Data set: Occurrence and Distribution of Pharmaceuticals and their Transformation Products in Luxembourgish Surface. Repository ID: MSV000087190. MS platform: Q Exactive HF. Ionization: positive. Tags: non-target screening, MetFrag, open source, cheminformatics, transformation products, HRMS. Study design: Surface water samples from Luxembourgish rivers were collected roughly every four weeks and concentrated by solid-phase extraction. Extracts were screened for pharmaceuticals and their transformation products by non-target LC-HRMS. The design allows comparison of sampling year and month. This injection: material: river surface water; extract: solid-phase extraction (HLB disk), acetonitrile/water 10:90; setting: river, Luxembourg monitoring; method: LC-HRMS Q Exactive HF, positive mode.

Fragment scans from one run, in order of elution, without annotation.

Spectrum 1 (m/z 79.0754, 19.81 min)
[63.998,1000] [61.011,334] [62.019,85] [62.990,36]

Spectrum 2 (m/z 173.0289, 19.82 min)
[159.013,1000] [173.029,255] [144.998,114] [130.982,88] [156.998,66] [116.966,56]

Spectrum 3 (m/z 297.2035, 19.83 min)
[297.204,1000] [208.029,151] [149.024,77] [89.965,52] [215.758,45] [81.070,43]
[155.084,43] [95.085,41] [57.969,40] [107.085,39]

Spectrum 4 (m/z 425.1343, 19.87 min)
[357.147,1000] [365.194,791] [281.136,263] [309.131,76] [207.063,51] [369.152,42]
[327.142,40] [383.204,31]

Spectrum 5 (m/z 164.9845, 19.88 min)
[119.019,1000] [133.035,381] [137.030,314] [101.008,169] [105.003,137] [151.045,112]
[104.963,91] [86.993,72] [123.014,43] [137.096,31]

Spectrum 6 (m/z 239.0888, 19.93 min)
[239.089,1000] [225.043,54] [225.029,38] [90.082,38] [171.946,35] [207.100,34]

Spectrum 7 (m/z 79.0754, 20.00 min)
[63.998,1000] [61.011,339] [62.019,89] [62.990,35]

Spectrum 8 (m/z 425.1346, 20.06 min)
[357.147,1000] [365.194,391] [281.136,123] [309.131,38]

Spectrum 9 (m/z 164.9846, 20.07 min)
[119.019,1000] [137.030,305] [133.035,300] [101.009,142] [105.004,114] [151.045,83]
[86.993,72] [104.964,42] [68.982,38] [123.014,31] [119.086,31]

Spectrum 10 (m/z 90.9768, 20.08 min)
[65.039,1000] [52.719,186] [71.783,180] [59.239,176] [84.105,162] [61.124,161]

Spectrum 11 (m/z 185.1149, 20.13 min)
[185.115,1000] [139.042,116] [129.019,93] [101.961,52] [143.086,51] [86.969,44]
[126.905,41] [74.001,40]

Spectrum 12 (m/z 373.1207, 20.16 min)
[97.065,1000] [341.116,802] [91.057,692] [109.065,592] [62.982,461] [341.208,452]
[287.008,416] [355.132,397] [204.988,397] [57.070,370] [234.115,357] [155.026,349]
[67.912,333] [330.307,329] [159.117,321] [62.961,302] [355.088,283]

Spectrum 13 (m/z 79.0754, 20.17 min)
[63.998,1000] [61.011,342] [62.019,87] [62.990,35]

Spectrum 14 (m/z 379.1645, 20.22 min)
[379.165,1000] [343.223,138] [80.948,54] [311.127,35] [208.987,29] [106.951,27]
[361.214,24] [208.977,23] [70.045,16] [71.073,16]

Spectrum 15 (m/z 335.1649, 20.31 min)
[335.166,1000] [62.982,67] [89.060,66] [308.023,62] [149.126,61] [149.964,61]
[243.817,59] [179.130,57] [53.946,56]

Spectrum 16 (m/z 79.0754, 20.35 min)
[63.998,1000] [61.011,346] [62.019,80] [62.990,35]

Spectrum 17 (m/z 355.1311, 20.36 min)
[355.132,1000] [91.057,42] [285.009,16] [142.939,13] [142.850,13] [247.896,12]
[319.224,12] [306.356,11] [79.002,10]

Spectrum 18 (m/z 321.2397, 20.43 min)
[321.241,1000] [95.086,121] [83.086,113] [97.101,78] [151.112,76] [81.070,71]
[109.101,69] [71.086,67] [121.101,67] [57.070,56] [149.133,56] [111.117,56]
[184.889,51] [69.070,49] [121.861,45] [250.840,42] [275.180,41] [290.292,38]
[90.030,35] [67.082,35] [58.930,35]

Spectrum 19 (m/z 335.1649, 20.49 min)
[335.166,1000] [95.086,183] [81.070,79] [54.989,60] [80.953,58] [303.141,58]
[327.911,58] [181.842,57] [179.931,57] [231.142,57] [164.846,51]

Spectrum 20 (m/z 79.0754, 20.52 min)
[63.998,1000] [61.011,341] [62.019,86] [62.990,34]

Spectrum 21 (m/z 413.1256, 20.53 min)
[413.126,1000] [301.141,188] [189.016,79] [171.005,56] [355.132,44] [381.148,42]
[80.948,17] [80.955,12] [142.939,11] [394.065,10] [345.234,9] [194.983,9]
[55.923,8]

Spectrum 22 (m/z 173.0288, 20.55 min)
[159.013,1000] [173.029,307] [130.982,100] [144.998,99] [156.998,63] [116.966,46]

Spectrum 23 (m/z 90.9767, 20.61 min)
[65.039,1000] [50.710,241] [62.467,225] [78.537,225] [57.749,204] [80.017,193]
[57.538,183]

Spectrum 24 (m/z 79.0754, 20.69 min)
[63.998,1000] [61.011,350] [62.019,84] [62.990,35]

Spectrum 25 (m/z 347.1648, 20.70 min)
[347.167,1000] [101.115,123] [89.000,122] [337.217,115]

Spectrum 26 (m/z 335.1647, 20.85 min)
[335.167,1000] [81.070,87] [57.041,47] [317.998,46] [51.063,45] [50.962,42]
[68.881,40] [160.958,40] [294.118,39] [60.032,37] [76.054,34]

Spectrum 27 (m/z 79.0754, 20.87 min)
[63.998,1000] [61.011,342] [62.019,81] [62.990,37]

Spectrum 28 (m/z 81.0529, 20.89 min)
[81.053,1000] [65.994,184] [63.007,60] [79.054,17] [64.014,13] [53.039,8]
[64.986,8] [54.042,8]

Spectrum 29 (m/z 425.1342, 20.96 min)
[357.147,1000] [365.194,488] [322.311,188] [281.136,158] [309.131,46] [207.063,38]

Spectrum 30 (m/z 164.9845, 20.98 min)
[119.019,1000] [137.030,322] [133.035,321] [101.008,108] [105.004,99] [151.045,88]
[86.993,56] [104.964,40] [123.014,31]

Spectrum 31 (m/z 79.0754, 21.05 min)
[63.998,1000] [61.011,333] [62.019,81] [62.990,37]

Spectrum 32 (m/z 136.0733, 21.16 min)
[136.076,1000] [54.914,125] [106.983,110]

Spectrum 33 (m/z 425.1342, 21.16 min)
[357.147,1000] [365.194,687] [281.136,201] [309.131,69] [322.311,59] [207.063,45]
[369.153,38]

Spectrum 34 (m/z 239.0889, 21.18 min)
[239.089,1000] [207.877,113] [90.977,37] [132.905,36]

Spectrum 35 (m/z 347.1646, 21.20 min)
[347.166,1000] [191.789,94] [133.917,84] [241.837,83]

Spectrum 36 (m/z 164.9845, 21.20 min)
[119.019,1000] [133.035,294] [137.030,265] [101.008,140] [105.003,130] [151.045,112]
[86.993,73] [104.964,50] [137.096,41]

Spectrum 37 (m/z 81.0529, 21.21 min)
[81.053,1000] [65.994,174] [63.007,60] [64.014,14] [79.054,14] [53.039,7]
[54.042,7] [64.986,6]

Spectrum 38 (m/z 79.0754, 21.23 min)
[63.998,1000] [61.011,343] [62.019,82] [62.990,35]

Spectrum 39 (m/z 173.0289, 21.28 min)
[159.013,1000] [173.029,271] [144.998,111] [130.982,97] [156.998,60] [116.966,50]

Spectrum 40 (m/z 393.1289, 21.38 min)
[142.939,1000] [325.142,465] [268.182,45]

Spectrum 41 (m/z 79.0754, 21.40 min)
[63.998,1000] [61.011,333] [62.019,83] [62.990,34]

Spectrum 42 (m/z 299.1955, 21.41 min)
[299.196,1000] [124.040,47] [140.052,46] [235.218,46] [138.860,45] [109.034,44]
[162.800,44] [63.968,43] [237.814,42] [68.981,42] [97.074,39]

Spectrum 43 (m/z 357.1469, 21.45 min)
[357.147,1000] [142.939,120] [325.142,24] [144.935,9] [258.165,7] [138.841,7]
[295.158,6] [142.116,6] [158.009,6]

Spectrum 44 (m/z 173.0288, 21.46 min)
[159.013,1000] [173.029,246] [144.998,98] [130.982,88] [156.998,59] [116.966,51]

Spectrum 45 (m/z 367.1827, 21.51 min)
[299.196,1000] [90.977,111]

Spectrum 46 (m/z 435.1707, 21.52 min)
[299.196,1000] [90.977,230] [367.132,91]

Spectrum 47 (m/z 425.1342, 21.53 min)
[357.147,1000] [365.194,829] [281.136,289] [309.131,70] [207.063,57] [369.153,53]
[322.310,48] [299.196,36] [327.142,36]

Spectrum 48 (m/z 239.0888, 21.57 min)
[239.089,1000] [57.070,104] [95.086,73] [89.060,68] [71.086,67] [81.070,46]
[211.886,39] [121.095,38] [98.913,37] [85.985,36] [141.873,35] [132.149,34]
[202.848,32] [160.823,31] [126.060,30]

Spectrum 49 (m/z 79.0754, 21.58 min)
[63.998,1000] [61.011,348] [62.019,85] [62.990,38]

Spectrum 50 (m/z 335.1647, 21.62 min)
[335.167,1000] [95.086,51] [57.996,48] [62.982,47] [109.927,40] [272.154,39]
[175.966,35] [137.133,34]

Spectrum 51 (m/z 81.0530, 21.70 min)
[81.053,1000] [65.994,162] [63.007,55] [79.054,21] [64.014,17] [54.042,7]
[53.039,7] [64.986,6]

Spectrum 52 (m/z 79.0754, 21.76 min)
[63.998,1000] [61.011,344] [62.019,83] [62.990,32]

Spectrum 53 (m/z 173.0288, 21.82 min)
[159.013,1000] [173.029,260] [130.982,107] [144.998,95] [156.998,62] [116.966,54]

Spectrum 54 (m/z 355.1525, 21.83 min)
[355.153,1000] [142.939,562] [287.196,96] [91.058,27] [285.010,19]

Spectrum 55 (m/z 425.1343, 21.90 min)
[357.147,1000] [365.194,315] [281.136,106] [309.131,36]

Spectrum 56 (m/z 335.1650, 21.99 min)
[335.167,1000] [95.086,89] [318.287,84] [81.070,76] [67.054,58] [137.133,58]
[109.101,56] [303.140,40] [298.329,37] [64.063,36] [74.934,33]

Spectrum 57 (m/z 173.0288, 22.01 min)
[159.013,1000] [173.029,280] [144.998,110] [130.982,89] [156.998,51] [116.966,49]

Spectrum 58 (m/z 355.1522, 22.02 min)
[355.153,1000] [142.939,573] [91.057,23] [275.195,19]

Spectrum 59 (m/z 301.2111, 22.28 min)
[301.213,1000] [189.016,53] [211.238,26] [96.089,25] [52.038,22] [114.120,22]
[103.070,21]

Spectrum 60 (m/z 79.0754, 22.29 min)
[63.998,1000] [61.011,336] [62.019,83] [62.990,35]

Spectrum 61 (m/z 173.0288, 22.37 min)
[159.013,1000] [173.029,260] [144.998,113] [130.982,86] [156.998,68] [116.966,46]

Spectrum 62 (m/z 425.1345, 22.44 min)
[357.147,1000] [365.194,569] [281.136,175] [309.131,49] [369.153,33] [327.142,32]
[207.064,31]

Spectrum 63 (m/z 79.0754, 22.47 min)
[63.998,1000] [61.011,340] [62.019,83] [62.990,36]
